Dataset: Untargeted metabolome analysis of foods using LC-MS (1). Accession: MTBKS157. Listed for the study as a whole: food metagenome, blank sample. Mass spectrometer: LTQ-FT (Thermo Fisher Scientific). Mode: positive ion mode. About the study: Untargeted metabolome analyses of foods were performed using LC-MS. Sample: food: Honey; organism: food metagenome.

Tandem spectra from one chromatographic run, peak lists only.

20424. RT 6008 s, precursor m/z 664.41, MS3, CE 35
496.3277 | 6; 551.4156 | 17; 552.3926 | 44; 607.7823 | 45; 608.5400 | 100

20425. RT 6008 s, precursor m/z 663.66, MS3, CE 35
495.2081 | 4; 551.2673 | 18; 607.3589 | 100

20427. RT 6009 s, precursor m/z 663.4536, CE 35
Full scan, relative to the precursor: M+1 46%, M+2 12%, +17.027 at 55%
495.3673 | 7; 551.3033 | 46; 607.4140 | 100

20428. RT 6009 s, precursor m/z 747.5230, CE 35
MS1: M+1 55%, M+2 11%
398.6871 | 13; 508.3309 | 9; 575.6455 | 5; 607.6806 | 12; 613.3383 | 8; 625.5168 | 8; 639.4572 | 7; 663.9639 | 48; 664.5685 | 100

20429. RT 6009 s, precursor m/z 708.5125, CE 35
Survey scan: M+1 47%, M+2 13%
607.3212 | 25; 663.3923 | 100

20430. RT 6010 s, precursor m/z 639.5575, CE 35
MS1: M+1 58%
204.9823 | 15; 207.2646 | 16; 249.1367 | 16; 285.2626 | 11; 341.7546 | 32; 351.4046 | 16; 358.9777 | 27; 371.2907 | 22; 387.1865 | 17; 388.7449 | 65; 389.4113 | 96; 406.9512 | 50; 458.3819 | 36; 527.5906 | 14; 551.6129 | 44; 563.0322 | 11; 583.5894 | 65; 591.6555 | 10; 595.0671 | 26; 611.5162 | 82; 621.3900 | 100

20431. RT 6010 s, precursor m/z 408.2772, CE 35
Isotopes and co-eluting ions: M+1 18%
153.0646 | 9; 177.0434 | 9; 194.9721 | 6; 196.9770 | 5; 216.8822 | 5; 230.0280 | 18; 265.2300 | 16; 279.7797 | 8; 281.1414 | 7; 347.4048 | 16; 350.0932 | 9; 355.3547 | 8; 362.8524 | 5; 366.2994 | 9; 372.6672 | 14; 375.2785 | 5; 377.2747 | 100; 390.0059 | 4; 391.3581 | 14

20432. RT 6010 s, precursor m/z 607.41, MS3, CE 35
495.3371 | 28; 551.2770 | 100

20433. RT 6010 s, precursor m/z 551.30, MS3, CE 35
495.3654 | 100

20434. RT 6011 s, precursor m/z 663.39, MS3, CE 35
495.2623 | 6; 551.4157 | 45; 607.3850 | 100

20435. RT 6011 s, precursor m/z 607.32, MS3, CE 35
551.1729 | 100

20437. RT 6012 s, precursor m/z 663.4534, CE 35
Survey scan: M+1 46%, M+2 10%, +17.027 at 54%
551.4072 | 46; 607.3495 | 100

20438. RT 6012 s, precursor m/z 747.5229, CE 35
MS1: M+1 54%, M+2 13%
607.3492 | 9; 663.3740 | 100; 730.4232 | 6

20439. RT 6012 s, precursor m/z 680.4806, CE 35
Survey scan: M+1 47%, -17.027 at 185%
349.1713 | 9; 494.5009 | 14; 620.5445 | 16; 634.2421 | 13; 644.1126 | 37; 649.5765 | 8; 652.6973 | 19; 654.3976 | 51; 662.1793 | 100; 663.4344 | 39

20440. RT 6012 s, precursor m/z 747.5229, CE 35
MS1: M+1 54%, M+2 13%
608.5496 | 16; 612.2891 | 7; 664.2582 | 100; 707.0143 | 4; 713.6680 | 5; 717.4019 | 6

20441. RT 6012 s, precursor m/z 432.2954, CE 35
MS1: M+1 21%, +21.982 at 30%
133.0421 | 20; 138.8366 | 21; 142.9453 | 33; 148.8639 | 29; 152.0586 | 76; 181.1181 | 24; 219.2755 | 49; 246.0423 | 15; 251.1059 | 14; 300.8598 | 13; 340.3911 | 58; 341.7855 | 18; 346.3763 | 37; 355.2737 | 22; 383.2898 | 39; 395.9193 | 94; 397.0019 | 12; 401.2148 | 42; 414.0656 | 100; 414.7857 | 8; 415.4576 | 22

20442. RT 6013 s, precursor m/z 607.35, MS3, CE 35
495.3986 | 27; 551.2877 | 100

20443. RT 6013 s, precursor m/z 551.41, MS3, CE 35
495.3186 | 100

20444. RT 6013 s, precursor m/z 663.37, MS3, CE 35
495.2489 | 7; 551.3531 | 24; 607.4614 | 100

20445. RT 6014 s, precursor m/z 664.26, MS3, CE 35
552.4286 | 27; 608.3445 | 100

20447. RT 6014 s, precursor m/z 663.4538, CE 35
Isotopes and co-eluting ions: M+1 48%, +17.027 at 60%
495.4288 | 5; 551.3953 | 48; 607.3060 | 100

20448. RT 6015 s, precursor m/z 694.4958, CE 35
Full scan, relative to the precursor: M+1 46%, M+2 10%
607.3196 | 7; 663.3777 | 100

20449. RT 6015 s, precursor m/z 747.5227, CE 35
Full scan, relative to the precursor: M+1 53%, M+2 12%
321.7327 | 8; 607.5449 | 9; 620.1642 | 6; 662.9318 | 11; 663.5572 | 100

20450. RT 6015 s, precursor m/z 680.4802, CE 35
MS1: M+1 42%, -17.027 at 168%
336.8751 | 25; 555.4005 | 23; 624.4466 | 100; 662.6089 | 22; 663.5940 | 81

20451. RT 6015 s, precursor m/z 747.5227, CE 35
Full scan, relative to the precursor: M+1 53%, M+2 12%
561.6921 | 7; 608.4094 | 7; 612.0430 | 5; 621.2094 | 8; 663.4887 | 17; 664.4243 | 100; 730.9971 | 6

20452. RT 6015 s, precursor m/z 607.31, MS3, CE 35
495.2861 | 22; 551.3035 | 100

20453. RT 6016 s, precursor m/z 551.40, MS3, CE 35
495.2880 | 100

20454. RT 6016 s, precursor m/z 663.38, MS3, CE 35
495.3150 | 8; 551.3580 | 67; 607.3112 | 100

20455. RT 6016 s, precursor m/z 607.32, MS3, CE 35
495.4424 | 72; 551.2930 | 100

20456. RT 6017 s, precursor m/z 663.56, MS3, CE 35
495.4224 | 5; 551.4286 | 19; 607.3237 | 100

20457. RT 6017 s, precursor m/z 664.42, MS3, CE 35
552.4552 | 66; 608.4639 | 100

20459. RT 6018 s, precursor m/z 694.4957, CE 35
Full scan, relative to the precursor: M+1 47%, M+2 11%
607.3554 | 6; 663.3754 | 100

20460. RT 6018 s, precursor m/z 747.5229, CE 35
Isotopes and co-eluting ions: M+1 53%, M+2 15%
663.3264 | 100; 730.3200 | 5

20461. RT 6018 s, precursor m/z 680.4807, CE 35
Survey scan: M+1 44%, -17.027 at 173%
283.3472 | 30; 387.3849 | 88; 501.2355 | 43; 504.2667 | 63; 567.8674 | 100; 599.2380 | 20; 619.6429 | 25; 631.5927 | 40; 662.1495 | 87; 663.0734 | 35

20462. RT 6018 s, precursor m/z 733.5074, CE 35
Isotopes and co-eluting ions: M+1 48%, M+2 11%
329.3193 | 10; 377.2239 | 7; 463.4650 | 6; 508.1321 | 17; 516.5043 | 9; 571.2398 | 13; 611.6789 | 42; 612.4107 | 6; 691.6999 | 6; 716.2246 | 100

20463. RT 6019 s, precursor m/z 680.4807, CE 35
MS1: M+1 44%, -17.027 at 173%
261.2492 | 44; 319.3222 | 66; 333.8345 | 100; 354.0162 | 28; 405.2531 | 29; 408.9483 | 30; 411.2667 | 31; 431.4897 | 54; 460.1667 | 33; 545.0279 | 73; 549.2016 | 22; 592.7186 | 78; 663.0822 | 20; 664.9704 | 65

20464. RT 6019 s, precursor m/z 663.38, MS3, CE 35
495.3866 | 6; 551.3014 | 48; 607.4492 | 100

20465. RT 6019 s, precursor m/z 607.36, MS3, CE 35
495.3713 | 18; 528.0174 | 9; 551.2414 | 100

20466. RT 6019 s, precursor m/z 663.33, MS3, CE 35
551.2191 | 61; 607.4149 | 100

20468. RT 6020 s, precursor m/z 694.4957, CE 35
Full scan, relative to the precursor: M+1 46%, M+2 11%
607.4285 | 10; 663.4210 | 100

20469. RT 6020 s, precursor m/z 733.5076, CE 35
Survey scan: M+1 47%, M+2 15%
253.1555 | 8; 347.9214 | 6; 566.4808 | 10; 588.2564 | 6; 601.4604 | 5; 611.1186 | 6; 612.3045 | 45; 663.5560 | 20; 714.9807 | 32; 716.2785 | 100

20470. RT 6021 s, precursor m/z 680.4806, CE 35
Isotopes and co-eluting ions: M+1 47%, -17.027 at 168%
325.1706 | 27; 405.0729 | 37; 521.1353 | 72; 527.1093 | 34; 527.9543 | 85; 591.3350 | 51; 605.7315 | 66; 635.3848 | 97; 649.2181 | 44; 663.5535 | 100; 664.2946 | 91

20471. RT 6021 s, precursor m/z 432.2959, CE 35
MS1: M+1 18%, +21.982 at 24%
156.9818 | 40; 221.0304 | 23; 253.0806 | 24; 288.1490 | 88; 314.9861 | 13; 315.8779 | 46; 344.3032 | 72; 355.0212 | 19; 359.9465 | 39; 372.9287 | 58; 383.2348 | 18; 395.2335 | 13; 395.9073 | 72; 404.2522 | 20; 407.8614 | 100; 413.7193 | 55

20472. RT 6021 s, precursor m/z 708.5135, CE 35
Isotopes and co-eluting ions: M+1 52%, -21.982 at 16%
607.4357 | 23; 663.4713 | 100

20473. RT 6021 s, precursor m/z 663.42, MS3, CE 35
551.3379 | 50; 607.3303 | 100

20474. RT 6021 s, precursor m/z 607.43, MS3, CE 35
194.1551 | 4; 207.1667 | 6; 495.2455 | 48; 551.3717 | 100

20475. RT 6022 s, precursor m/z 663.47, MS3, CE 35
495.2626 | 8; 551.3265 | 44; 607.4073 | 100; 637.1016 | 10

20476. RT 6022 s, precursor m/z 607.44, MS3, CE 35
212.6465 | 10; 495.2672 | 38; 551.4516 | 100

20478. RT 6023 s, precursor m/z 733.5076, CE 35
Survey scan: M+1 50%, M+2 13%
211.1646 | 23; 252.2099 | 7; 418.1664 | 11; 439.2739 | 7; 476.8658 | 6; 510.2097 | 15; 611.2550 | 50; 612.3086 | 78; 644.7009 | 5; 645.5257 | 16; 673.7380 | 8; 697.1407 | 20; 715.7490 | 89; 716.4825 | 100

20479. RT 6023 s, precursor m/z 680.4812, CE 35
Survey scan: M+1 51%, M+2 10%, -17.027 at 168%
314.9730 | 12; 354.2534 | 9; 373.8110 | 13; 399.3029 | 13; 422.1966 | 5; 458.5546 | 13; 550.6033 | 4; 561.4899 | 18; 592.9334 | 4; 611.3172 | 6; 632.6436 | 45; 648.3457 | 10; 663.4755 | 100; 664.5323 | 17; 666.0052 | 10

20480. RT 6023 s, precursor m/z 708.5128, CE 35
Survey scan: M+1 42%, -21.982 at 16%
607.4296 | 13; 663.3661 | 100
